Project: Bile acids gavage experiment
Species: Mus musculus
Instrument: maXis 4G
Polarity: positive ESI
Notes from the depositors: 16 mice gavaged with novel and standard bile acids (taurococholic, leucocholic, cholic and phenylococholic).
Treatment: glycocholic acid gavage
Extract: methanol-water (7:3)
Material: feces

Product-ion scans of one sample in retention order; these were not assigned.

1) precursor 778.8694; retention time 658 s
89.067 (10), 117.089 (7), 133.091 (11), 147.102 (9), 157.134 (14), 159.145 (7), 184.072 (100), 311.135 (7), 337.223 (7), 363.203 (10), 570.717 (8), 645.520 (17), 646.534 (9), 753.543 (7)

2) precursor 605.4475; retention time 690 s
99.053 (4), 111.012 (3), 113.095 (4), 183.068 (3), 192.070 (3), 215.037 (3), 319.160 (3), 323.145 (3), 325.210 (4), 327.224 (4), 343.227 (3), 363.170 (3), 559.490 (4), 605.453 (100)

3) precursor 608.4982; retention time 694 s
135.009 (8), 181.079 (5), 181.127 (5), 193.081 (4), 249.180 (5), 303.223 (9), 306.280 (6), 308.292 (4), 323.143 (6), 328.256 (15), 329.256 (5), 605.446 (15), 606.459 (10), 608.499 (100)

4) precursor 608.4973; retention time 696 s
123.039 (6), 200.950 (10), 237.112 (4), 282.274 (4), 303.222 (10), 306.271 (4), 307.282 (4), 309.332 (4), 328.261 (9), 470.372 (5), 605.440 (10), 606.405 (4), 606.453 (4), 608.499 (100)

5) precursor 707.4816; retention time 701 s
123.048 (5), 184.072 (32), 185.078 (5), 325.203 (6), 405.227 (4), 607.385 (10), 639.489 (100), 640.491 (48), 641.496 (16)

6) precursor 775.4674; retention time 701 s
116.066 (4), 161.074 (6), 175.033 (5), 184.072 (10), 202.987 (5), 223.129 (5), 244.132 (5), 261.109 (5), 288.075 (5), 340.179 (5), 388.286 (5), 639.489 (100), 640.489 (30), 641.494 (21)

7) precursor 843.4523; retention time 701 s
90.980 (14), 157.132 (6), 158.965 (75), 217.119 (6), 226.920 (7), 226.950 (100), 238.172 (6), 375.137 (5), 425.217 (5), 504.958 (6), 601.463 (5), 639.392 (6), 640.533 (9), 684.641 (6)

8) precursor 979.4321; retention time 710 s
158.965 (18), 197.104 (5), 226.952 (100), 234.094 (4), 296.993 (6), 298.027 (7), 298.974 (6), 311.228 (6), 318.226 (4), 362.925 (14), 363.930 (5)

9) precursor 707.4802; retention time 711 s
123.046 (5), 184.074 (20), 337.277 (5), 359.259 (6), 639.498 (100), 640.498 (44), 641.508 (11)

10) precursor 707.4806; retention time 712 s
184.074 (14), 337.274 (5), 359.253 (7), 551.336 (6), 639.494 (100), 640.495 (52), 641.501 (10), 642.511 (4)

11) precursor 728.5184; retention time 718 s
146.986 (4), 685.434 (100), 686.442 (44), 687.445 (13)

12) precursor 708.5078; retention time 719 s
184.077 (26), 495.266 (58), 496.272 (28), 551.328 (100), 552.335 (27), 553.335 (10), 607.390 (84), 608.395 (38), 609.384 (10), 639.493 (23), 640.507 (12), 663.453 (45), 664.456 (20), 665.474 (10)

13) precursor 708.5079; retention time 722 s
184.075 (22), 439.199 (9), 495.265 (61), 496.273 (19), 551.328 (97), 552.334 (33), 553.337 (8), 607.391 (100), 608.395 (49), 609.393 (14), 639.508 (9), 663.455 (90), 664.457 (38), 665.463 (11)

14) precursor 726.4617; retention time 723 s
685.436 (100), 686.440 (41), 687.441 (11)

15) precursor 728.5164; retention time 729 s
146.984 (6), 685.439 (100), 686.443 (45), 687.439 (14), 688.443 (4)

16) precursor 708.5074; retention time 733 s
184.077 (100), 295.145 (8), 439.206 (13), 495.266 (44), 496.268 (38), 551.331 (82), 552.329 (42), 553.345 (10), 607.391 (78), 608.399 (25), 639.445 (8), 640.507 (8), 663.458 (42), 664.457 (19)

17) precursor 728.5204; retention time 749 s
123.051 (6), 135.006 (11), 136.010 (7), 146.985 (20), 184.073 (13), 191.030 (9), 337.217 (6), 367.211 (7), 409.211 (6), 409.245 (5), 545.453 (8), 685.437 (100), 686.440 (38), 687.438 (12)

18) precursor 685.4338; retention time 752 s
123.049 (10), 226.955 (7), 235.135 (6), 237.113 (5), 239.126 (5), 251.138 (5), 295.156 (5), 307.145 (5), 309.172 (6), 615.485 (8), 616.507 (7), 616.571 (12), 617.571 (10), 685.437 (100)

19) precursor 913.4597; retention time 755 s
123.045 (7), 158.966 (18), 181.079 (5), 226.954 (100), 251.126 (5), 253.102 (7), 262.040 (6), 275.158 (6), 294.936 (13), 318.152 (5), 423.962 (5), 518.484 (5), 641.504 (6), 911.746 (8)

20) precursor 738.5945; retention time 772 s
203.146 (5), 223.096 (5), 255.133 (6), 267.138 (5), 303.201 (5), 395.189 (6), 405.158 (8), 423.239 (6), 439.214 (5), 668.590 (7), 670.528 (6), 670.617 (100), 671.620 (42), 672.615 (14)

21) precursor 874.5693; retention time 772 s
157.127 (9), 158.968 (81), 226.954 (100), 269.136 (5), 597.495 (5), 621.507 (5), 622.517 (7), 623.507 (6), 670.616 (10), 745.494 (5), 746.488 (5), 804.549 (23), 805.563 (16), 806.586 (5)

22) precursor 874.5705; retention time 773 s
131.112 (7), 158.970 (63), 159.139 (7), 211.100 (6), 226.953 (100), 270.976 (7), 381.187 (10), 516.198 (7), 621.491 (7), 670.609 (18), 671.610 (14), 804.557 (25), 805.560 (20), 806.580 (10)

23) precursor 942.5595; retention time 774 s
86.104 (12), 158.969 (9), 181.094 (7), 226.955 (100), 227.957 (7), 281.130 (7), 293.150 (7), 294.939 (32), 305.133 (7), 621.493 (8), 670.617 (20), 745.476 (8), 804.575 (18), 805.573 (7)

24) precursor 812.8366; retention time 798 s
158.964 (13), 184.074 (100), 200.954 (21), 207.995 (8), 226.952 (36), 336.925 (16), 404.905 (28), 472.898 (29), 498.904 (10), 540.886 (26), 608.880 (19), 809.591 (18), 810.533 (11), 810.594 (24)

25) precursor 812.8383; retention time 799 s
158.965 (19), 184.073 (100), 200.955 (9), 226.954 (25), 336.925 (13), 362.921 (10), 404.899 (11), 430.913 (14), 472.914 (18), 540.885 (18), 608.869 (13), 809.599 (16), 809.671 (9), 810.602 (13)

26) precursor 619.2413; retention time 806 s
148.003 (60), 149.002 (21), 188.008 (26), 351.958 (19), 393.983 (21), 395.257 (53), 475.984 (33), 477.993 (31), 484.243 (30), 502.262 (30), 503.271 (18), 520.273 (72), 540.006 (100), 558.013 (33)

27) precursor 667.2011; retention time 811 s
90.978 (5), 135.009 (8), 330.949 (5), 495.259 (6), 515.193 (5), 516.192 (7), 516.885 (5), 533.181 (6), 535.191 (8), 551.198 (6), 552.208 (17), 622.029 (100), 623.028 (15)
